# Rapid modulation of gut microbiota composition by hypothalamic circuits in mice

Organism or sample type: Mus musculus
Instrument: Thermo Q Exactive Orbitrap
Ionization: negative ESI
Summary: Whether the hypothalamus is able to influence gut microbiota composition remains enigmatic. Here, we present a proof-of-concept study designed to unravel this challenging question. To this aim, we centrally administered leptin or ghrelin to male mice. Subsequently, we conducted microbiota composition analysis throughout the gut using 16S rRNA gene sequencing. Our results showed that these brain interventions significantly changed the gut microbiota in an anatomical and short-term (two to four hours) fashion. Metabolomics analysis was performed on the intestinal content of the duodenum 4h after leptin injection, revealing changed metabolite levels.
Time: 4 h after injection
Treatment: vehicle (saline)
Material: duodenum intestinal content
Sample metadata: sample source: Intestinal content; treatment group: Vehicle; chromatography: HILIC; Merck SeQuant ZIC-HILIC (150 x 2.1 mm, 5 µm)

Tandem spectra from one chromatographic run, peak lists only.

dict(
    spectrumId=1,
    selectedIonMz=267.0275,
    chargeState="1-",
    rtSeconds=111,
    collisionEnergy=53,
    peak_mz=np.array([56.9239, 69.0347, 85.0302, 102.8779, 208.9368]),
    h=np.array([423, 760, 999, 546, 541])
)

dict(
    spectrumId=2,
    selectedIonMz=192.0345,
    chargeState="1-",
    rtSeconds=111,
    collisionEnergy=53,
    peak_mz=np.array([62.0357, 80.9658, 91.9895, 91.9952, 92.9996, 114.0574]),
    h=np.array([250, 287, 999, 512, 316, 617])
)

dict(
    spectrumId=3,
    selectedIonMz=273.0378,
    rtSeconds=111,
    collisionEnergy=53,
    peak_mz=np.array([68.9959, 71.0143, 82.8833, 89.0252, 91.9923, 104.9071, 112.9873, 182.9897, 247.7665]),
    h=np.array([999, 37, 28, 316, 43, 29, 218, 52, 28])
)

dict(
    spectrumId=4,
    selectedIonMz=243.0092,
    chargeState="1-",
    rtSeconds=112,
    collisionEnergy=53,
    peak_mz=np.array([73.9764, 76.0061, 91.9917, 137.0294]),
    h=np.array([518, 511, 999, 669])
)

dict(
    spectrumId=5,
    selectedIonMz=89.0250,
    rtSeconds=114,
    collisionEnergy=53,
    peak_mz=np.array([61.0805, 71.0140, 87.0092, 89.0251]),
    h=np.array([7, 34, 20, 999])
)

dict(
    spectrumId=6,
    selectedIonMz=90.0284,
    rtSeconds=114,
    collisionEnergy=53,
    peak_mz=np.array([51.8687, 56.7390, 78.2397, 85.0425, 86.3415, 90.0285]),
    h=np.array([40, 40, 45, 46, 45, 999])
)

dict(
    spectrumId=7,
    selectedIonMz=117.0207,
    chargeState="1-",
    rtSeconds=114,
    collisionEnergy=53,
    peak_mz=np.array([73.0298, 74.0332, 100.0133]),
    h=np.array([361, 999, 109])
)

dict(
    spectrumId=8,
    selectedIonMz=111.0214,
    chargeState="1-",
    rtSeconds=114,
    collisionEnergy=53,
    peak_mz=np.array([62.9657, 91.9930, 111.0215]),
    h=np.array([12, 20, 999])
)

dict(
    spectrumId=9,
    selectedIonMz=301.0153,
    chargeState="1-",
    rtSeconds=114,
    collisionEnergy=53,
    peak_mz=np.array([68.9959, 73.0297, 99.0099, 117.0208]),
    h=np.array([114, 999, 62, 539])
)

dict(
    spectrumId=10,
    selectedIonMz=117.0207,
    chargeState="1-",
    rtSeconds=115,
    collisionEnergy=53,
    peak_mz=np.array([73.0297, 74.0331, 75.0339, 99.0716, 101.0144]),
    h=np.array([961, 81, 999, 30, 127])
)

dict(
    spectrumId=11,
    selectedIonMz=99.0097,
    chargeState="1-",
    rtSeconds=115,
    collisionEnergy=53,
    peak_mz=np.array([55.0189, 71.0140, 91.9874, 91.9926, 99.0099]),
    h=np.array([204, 188, 167, 503, 999])
)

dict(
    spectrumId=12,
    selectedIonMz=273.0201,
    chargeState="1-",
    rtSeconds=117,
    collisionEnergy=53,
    peak_mz=np.array([63.9737, 68.9959, 89.0252, 91.9918, 112.9870, 182.9911]),
    h=np.array([28, 999, 320, 91, 258, 52])
)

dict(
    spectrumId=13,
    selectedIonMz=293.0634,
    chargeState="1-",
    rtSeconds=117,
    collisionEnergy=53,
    peak_mz=np.array([79.9578, 91.9906, 115.0147, 124.0087, 251.9979, 283.2222, 293.0642]),
    h=np.array([999, 189, 77, 305, 85, 89, 163])
)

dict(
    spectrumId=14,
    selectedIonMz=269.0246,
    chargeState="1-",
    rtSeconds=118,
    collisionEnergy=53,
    peak_mz=np.array([61.9883, 69.0347, 72.9267, 85.0302, 91.9906, 133.0060, 195.0838]),
    h=np.array([883, 398, 408, 547, 999, 413, 413])
)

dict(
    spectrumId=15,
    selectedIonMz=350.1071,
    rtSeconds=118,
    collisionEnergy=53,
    peak_mz=np.array([79.9578, 80.9657, 91.9895, 350.1082]),
    h=np.array([999, 304, 62, 513])
)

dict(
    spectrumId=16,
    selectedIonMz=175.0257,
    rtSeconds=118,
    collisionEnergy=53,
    peak_mz=np.array([56.9583, 59.0137, 71.0142, 91.9919]),
    h=np.array([462, 999, 961, 745])
)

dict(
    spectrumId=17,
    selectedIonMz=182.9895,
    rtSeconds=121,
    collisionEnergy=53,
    peak_mz=np.array([68.9959, 112.9871]),
    h=np.array([999, 252])
)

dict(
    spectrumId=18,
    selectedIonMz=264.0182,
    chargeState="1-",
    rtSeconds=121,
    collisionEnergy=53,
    peak_mz=np.array([57.9756]),
    h=np.array([999])
)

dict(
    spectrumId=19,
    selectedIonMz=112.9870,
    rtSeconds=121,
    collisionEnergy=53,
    peak_mz=np.array([68.9957, 112.9870]),
    h=np.array([999, 36])
)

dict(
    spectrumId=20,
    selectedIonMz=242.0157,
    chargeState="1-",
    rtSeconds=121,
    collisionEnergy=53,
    peak_mz=np.array([58.0265, 59.0138, 71.0140, 72.0176, 72.9933, 91.9876, 91.9927, 99.0097, 112.9898, 113.9927, 144.0035, 174.0136, 199.0495, 206.0397]),
    h=np.array([448, 809, 562, 468, 685, 598, 958, 434, 634, 727, 999, 702, 443, 745])
)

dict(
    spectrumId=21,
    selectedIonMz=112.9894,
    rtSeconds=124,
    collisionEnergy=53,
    peak_mz=np.array([68.9958, 72.9933, 112.9872]),
    h=np.array([999, 32, 47])
)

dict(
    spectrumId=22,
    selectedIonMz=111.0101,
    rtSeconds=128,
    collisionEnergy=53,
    peak_mz=np.array([51.9300, 55.0186, 83.0143, 111.0101]),
    h=np.array([253, 379, 999, 459])
)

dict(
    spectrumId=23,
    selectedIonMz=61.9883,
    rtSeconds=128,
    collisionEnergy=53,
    peak_mz=np.array([61.9883]),
    h=np.array([999])
)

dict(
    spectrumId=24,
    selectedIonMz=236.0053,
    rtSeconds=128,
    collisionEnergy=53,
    peak_mz=np.array([51.1999, 61.9883, 74.0603, 91.9928, 92.6554, 96.7241]),
    h=np.array([39, 999, 35, 115, 41, 45])
)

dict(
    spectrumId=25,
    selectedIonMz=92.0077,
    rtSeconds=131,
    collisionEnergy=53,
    peak_mz=np.array([51.3505, 66.5592, 68.2054, 69.3291, 70.2222, 80.6338]),
    h=np.array([927, 882, 931, 863, 888, 999])
)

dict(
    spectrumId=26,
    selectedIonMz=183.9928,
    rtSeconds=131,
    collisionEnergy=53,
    peak_mz=np.array([55.0489, 57.9553, 68.9958, 69.9992, 91.9891, 112.9872, 113.9905, 138.9083]),
    h=np.array([52, 59, 999, 502, 59, 90, 208, 74])
)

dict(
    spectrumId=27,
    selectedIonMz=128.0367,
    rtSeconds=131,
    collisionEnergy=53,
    peak_mz=np.array([57.9759, 79.5404, 91.9906, 94.7078, 99.2639, 121.2466, 128.0373]),
    h=np.array([258, 261, 524, 262, 290, 306, 999])
)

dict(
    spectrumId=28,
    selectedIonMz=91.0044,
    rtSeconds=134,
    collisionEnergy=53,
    peak_mz=np.array([60.4089, 67.1536, 76.8491, 84.3138, 84.3302]),
    h=np.array([927, 961, 970, 999, 973])
)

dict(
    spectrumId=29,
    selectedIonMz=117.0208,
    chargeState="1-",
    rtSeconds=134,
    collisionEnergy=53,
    peak_mz=np.array([73.0297, 99.0098, 117.0209]),
    h=np.array([999, 77, 258])
)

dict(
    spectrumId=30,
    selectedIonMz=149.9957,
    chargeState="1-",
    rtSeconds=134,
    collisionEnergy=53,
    peak_mz=np.array([63.9875, 91.9865, 91.9930, 106.0064, 149.9957]),
    h=np.array([130, 278, 999, 432, 589])
)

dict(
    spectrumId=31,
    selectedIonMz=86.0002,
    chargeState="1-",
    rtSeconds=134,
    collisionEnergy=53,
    peak_mz=np.array([51.0298, 56.7569, 65.2297, 66.6458, 86.0002]),
    h=np.array([74, 77, 89, 82, 999])
)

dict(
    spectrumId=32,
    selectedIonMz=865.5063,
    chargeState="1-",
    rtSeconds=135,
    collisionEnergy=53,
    peak_mz=np.array([68.0046, 72.9313, 78.9594, 78.9637, 91.9928, 170.2096, 229.9930, 823.7515, 865.5076]),
    h=np.array([67, 66, 877, 116, 109, 90, 97, 84, 999])
)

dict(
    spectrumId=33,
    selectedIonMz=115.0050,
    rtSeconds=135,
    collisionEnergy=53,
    peak_mz=np.array([50.0348, 51.8946, 54.0304, 115.0052]),
    h=np.array([418, 405, 361, 999])
)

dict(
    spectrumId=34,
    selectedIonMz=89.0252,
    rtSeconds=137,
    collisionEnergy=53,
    peak_mz=np.array([71.0142, 87.0095, 89.0252]),
    h=np.array([30, 15, 999])
)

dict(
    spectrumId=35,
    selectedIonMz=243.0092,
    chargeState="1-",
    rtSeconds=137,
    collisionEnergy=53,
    peak_mz=np.array([52.8951, 59.9556, 70.8839, 91.9935, 104.0929, 104.9112, 106.1375]),
    h=np.array([530, 603, 524, 999, 533, 811, 607])
)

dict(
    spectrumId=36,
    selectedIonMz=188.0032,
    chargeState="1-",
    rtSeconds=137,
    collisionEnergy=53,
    peak_mz=np.array([51.0461, 79.0983, 79.9578, 107.0391, 108.0468, 188.0033]),
    h=np.array([24, 26, 877, 267, 999, 146])
)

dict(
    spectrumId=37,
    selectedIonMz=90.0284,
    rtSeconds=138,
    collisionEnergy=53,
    peak_mz=np.array([62.0282, 63.0957, 74.0923, 78.0804, 90.0286]),
    h=np.array([64, 61, 60, 62, 999])
)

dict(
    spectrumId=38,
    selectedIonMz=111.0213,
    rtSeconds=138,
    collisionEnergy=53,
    peak_mz=np.array([71.0777, 104.0991, 107.1133, 111.0215]),
    h=np.array([151, 175, 157, 999])
)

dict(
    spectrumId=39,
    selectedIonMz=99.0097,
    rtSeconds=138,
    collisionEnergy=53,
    peak_mz=np.array([58.4357, 58.9826, 63.9083, 64.4301, 91.7711]),
    h=np.array([868, 813, 761, 835, 999])
)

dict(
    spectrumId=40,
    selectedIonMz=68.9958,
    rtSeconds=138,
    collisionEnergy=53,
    peak_mz=np.array([50.2910, 51.1526, 56.0925, 57.4725]),
    h=np.array([829, 751, 999, 927])
)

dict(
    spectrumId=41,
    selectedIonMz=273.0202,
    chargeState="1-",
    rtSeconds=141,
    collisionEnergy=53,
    peak_mz=np.array([62.9414, 68.9959, 89.0251, 91.9894, 91.9940, 112.9871]),
    h=np.array([62, 999, 321, 104, 53, 223])
)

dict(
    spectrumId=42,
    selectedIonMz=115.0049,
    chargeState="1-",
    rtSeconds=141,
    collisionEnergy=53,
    peak_mz=np.array([71.0141, 72.0174, 74.0250, 91.9928]),
    h=np.array([325, 999, 379, 358])
)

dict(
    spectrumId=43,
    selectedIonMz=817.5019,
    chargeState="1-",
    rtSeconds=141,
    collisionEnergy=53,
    peak_mz=np.array([59.0142, 78.9595, 116.0738, 152.9974, 177.1579, 231.1402, 279.2318, 327.8867, 406.7197, 709.9857, 817.5081]),
    h=np.array([48, 999, 48, 56, 41, 45, 235, 50, 56, 50, 621])
)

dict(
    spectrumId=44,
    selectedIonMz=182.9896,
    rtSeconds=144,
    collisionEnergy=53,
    peak_mz=np.array([68.9959, 112.9871]),
    h=np.array([999, 234])
)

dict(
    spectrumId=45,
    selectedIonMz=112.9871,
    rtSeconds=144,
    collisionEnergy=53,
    peak_mz=np.array([68.9958, 112.9871]),
    h=np.array([999, 36])
)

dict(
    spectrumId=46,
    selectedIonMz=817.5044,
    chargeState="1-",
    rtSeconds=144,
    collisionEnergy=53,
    peak_mz=np.array([59.0139, 78.9594, 79.9581, 101.8677, 147.9872, 152.9984, 279.2340, 398.0534, 547.0561, 681.2040, 713.0220, 734.1643, 817.5072]),
    h=np.array([92, 999, 51, 50, 60, 47, 212, 63, 57, 75, 62, 62, 876])
)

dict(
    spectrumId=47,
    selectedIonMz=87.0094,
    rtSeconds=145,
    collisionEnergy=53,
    peak_mz=np.array([54.4907, 66.2359, 69.8661, 87.0094]),
    h=np.array([192, 208, 203, 999])
)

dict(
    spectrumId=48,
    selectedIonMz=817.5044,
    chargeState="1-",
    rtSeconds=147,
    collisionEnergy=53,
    peak_mz=np.array([78.9593, 84.0552, 90.9496, 91.9919, 189.0850, 280.2377, 535.7828, 648.6199]),
    h=np.array([999, 104, 136, 547, 142, 203, 159, 141])
)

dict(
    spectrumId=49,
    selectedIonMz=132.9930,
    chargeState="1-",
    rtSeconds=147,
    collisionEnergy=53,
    peak_mz=np.array([50.4399, 62.4932, 68.9959, 73.2698, 91.9921]),
    h=np.array([91, 108, 999, 110, 257])
)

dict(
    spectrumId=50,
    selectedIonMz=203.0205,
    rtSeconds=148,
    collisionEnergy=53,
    peak_mz=np.array([52.9753, 71.9516, 72.0547, 82.0485, 87.0096, 91.9915, 115.0048]),
    h=np.array([156, 160, 159, 177, 177, 999, 220])
)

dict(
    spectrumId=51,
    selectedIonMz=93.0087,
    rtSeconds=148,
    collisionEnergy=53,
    peak_mz=np.array([65.0148, 65.9989, 70.0337, 93.0104]),
    h=np.array([999, 367, 240, 577])
)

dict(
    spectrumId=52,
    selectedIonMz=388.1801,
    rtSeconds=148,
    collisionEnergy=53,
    peak_mz=np.array([75.0094, 79.9578, 80.9661, 91.9908, 124.0091, 165.9739, 221.8763, 266.0624, 313.3224, 388.1804]),
    h=np.array([57, 999, 71, 277, 457, 58, 80, 59, 60, 81])
)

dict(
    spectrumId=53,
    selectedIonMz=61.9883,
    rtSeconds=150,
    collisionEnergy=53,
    peak_mz=np.array([61.9883]),
    h=np.array([999])
)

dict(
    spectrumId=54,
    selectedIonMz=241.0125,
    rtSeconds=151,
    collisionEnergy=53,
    peak_mz=np.array([57.0250, 58.0214, 77.8038, 99.5035, 125.6906, 143.0005, 150.5340, 154.7421, 164.3025]),
    h=np.array([866, 752, 994, 860, 939, 943, 999, 954, 944])
)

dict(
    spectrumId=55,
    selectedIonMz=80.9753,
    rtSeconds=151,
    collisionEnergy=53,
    peak_mz=np.array([51.6489, 51.8785, 59.4869, 62.2044, 62.4616, 68.9584]),
    h=np.array([799, 833, 822, 999, 897, 905])
)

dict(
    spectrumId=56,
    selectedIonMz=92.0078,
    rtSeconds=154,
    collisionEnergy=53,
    peak_mz=np.array([65.1938, 65.7086, 69.8607, 80.5173, 86.7110]),
    h=np.array([906, 958, 937, 939, 999])
)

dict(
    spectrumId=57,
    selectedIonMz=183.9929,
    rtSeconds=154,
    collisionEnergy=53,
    peak_mz=np.array([65.0817, 68.9959, 69.9992, 91.9890, 98.0166, 112.9870, 113.9905]),
    h=np.array([50, 999, 603, 155, 61, 116, 210])
)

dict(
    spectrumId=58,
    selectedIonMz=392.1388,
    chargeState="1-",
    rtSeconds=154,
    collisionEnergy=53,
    peak_mz=np.array([79.9578, 80.9657, 91.9922, 106.9823, 124.0087, 348.1490]),
    h=np.array([999, 38, 31, 30, 508, 64])
)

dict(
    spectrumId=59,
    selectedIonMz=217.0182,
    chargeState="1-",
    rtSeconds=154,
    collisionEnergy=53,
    peak_mz=np.array([79.9580, 85.0158, 91.9889, 93.0358, 96.0992, 106.0439, 107.0518, 119.0516, 137.0623, 147.8356, 217.0186]),
    h=np.array([384, 56, 209, 63, 63, 153, 98, 262, 999, 60, 317])
)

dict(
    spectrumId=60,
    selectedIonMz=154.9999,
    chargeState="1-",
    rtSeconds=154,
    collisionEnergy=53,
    peak_mz=np.array([55.0188, 62.0218, 65.9474, 91.9921, 154.9992]),
    h=np.array([999, 156, 129, 220, 318])
)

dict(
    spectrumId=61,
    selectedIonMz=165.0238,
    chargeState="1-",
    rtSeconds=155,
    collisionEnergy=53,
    peak_mz=np.array([79.9579, 80.9657, 91.9930, 165.0243]),
    h=np.array([139, 999, 55, 68])
)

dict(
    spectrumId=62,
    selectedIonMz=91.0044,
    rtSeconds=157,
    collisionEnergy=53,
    peak_mz=np.array([71.6541, 73.1354]),
    h=np.array([999, 860])
)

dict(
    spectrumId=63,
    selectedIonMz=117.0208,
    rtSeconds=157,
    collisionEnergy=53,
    peak_mz=np.array([73.0297, 99.0098, 99.9267, 117.0209]),
    h=np.array([999, 83, 24, 249])
)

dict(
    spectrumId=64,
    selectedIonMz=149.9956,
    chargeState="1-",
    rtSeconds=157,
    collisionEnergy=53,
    peak_mz=np.array([50.1262, 52.3943, 75.1124, 94.3777, 106.0063, 116.4958, 149.9955]),
    h=np.array([278, 274, 332, 410, 993, 420, 999])
)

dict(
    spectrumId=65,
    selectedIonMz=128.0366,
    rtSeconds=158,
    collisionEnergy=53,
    peak_mz=np.array([57.9756, 58.9961, 59.0407, 91.9922, 101.0080, 117.0062, 128.0368]),
    h=np.array([411, 221, 101, 778, 284, 112, 999])
)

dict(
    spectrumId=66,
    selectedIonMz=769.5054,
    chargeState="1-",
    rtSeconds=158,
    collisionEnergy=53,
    peak_mz=np.array([78.9595, 91.9895, 107.9277, 109.9740, 119.9841, 279.2335, 291.1939, 518.1646, 653.1816, 769.5064]),
    h=np.array([999, 168, 101, 86, 90, 668, 121, 102, 119, 906])
)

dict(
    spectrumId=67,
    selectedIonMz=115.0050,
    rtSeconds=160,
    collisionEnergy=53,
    peak_mz=np.array([71.0140, 72.0977, 82.9622, 85.8762, 91.9907]),
    h=np.array([999, 105, 114, 106, 172])
)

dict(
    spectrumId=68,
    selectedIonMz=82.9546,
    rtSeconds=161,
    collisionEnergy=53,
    peak_mz=np.array([50.9640, 54.9813, 66.9593, 82.9547]),
    h=np.array([9, 7, 125, 999])
)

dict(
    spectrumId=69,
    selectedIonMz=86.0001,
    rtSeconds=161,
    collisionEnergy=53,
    peak_mz=np.array([52.1265, 52.3816, 53.3663, 65.8240, 74.4757, 86.0002]),
    h=np.array([50, 53, 58, 59, 56, 999])
)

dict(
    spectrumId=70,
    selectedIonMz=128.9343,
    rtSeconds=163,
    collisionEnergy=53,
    peak_mz=np.array([84.9439, 91.9898, 125.9902]),
    h=np.array([999, 178, 199])
)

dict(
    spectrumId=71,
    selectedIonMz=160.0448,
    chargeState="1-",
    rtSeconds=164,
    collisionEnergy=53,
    peak_mz=np.array([53.1643, 55.2662, 73.4222, 77.9779, 89.4893, 91.9938, 112.2974]),
    h=np.array([294, 268, 341, 350, 366, 999, 434])
)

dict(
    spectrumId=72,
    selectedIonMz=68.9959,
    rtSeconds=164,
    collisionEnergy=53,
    peak_mz=np.array([50.7050, 57.8619]),
    h=np.array([999, 981])
)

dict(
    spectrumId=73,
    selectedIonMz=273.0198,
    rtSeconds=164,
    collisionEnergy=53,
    peak_mz=np.array([68.9958, 79.9577, 89.0251, 96.9611, 106.0437, 112.9869, 121.0305, 133.0309, 134.0388, 137.0256, 139.0417, 149.0620, 149.8923, 178.0284, 188.0826, 193.0515, 239.2187]),
    h=np.array([221, 96, 59, 121, 76, 52, 21, 627, 999, 139, 32, 204, 22, 583, 20, 531, 23])
)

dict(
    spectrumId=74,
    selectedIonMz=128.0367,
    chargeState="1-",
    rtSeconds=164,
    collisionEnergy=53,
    peak_mz=np.array([58.3214, 84.9437, 99.0809, 120.7971]),
    h=np.array([274, 999, 339, 328])
)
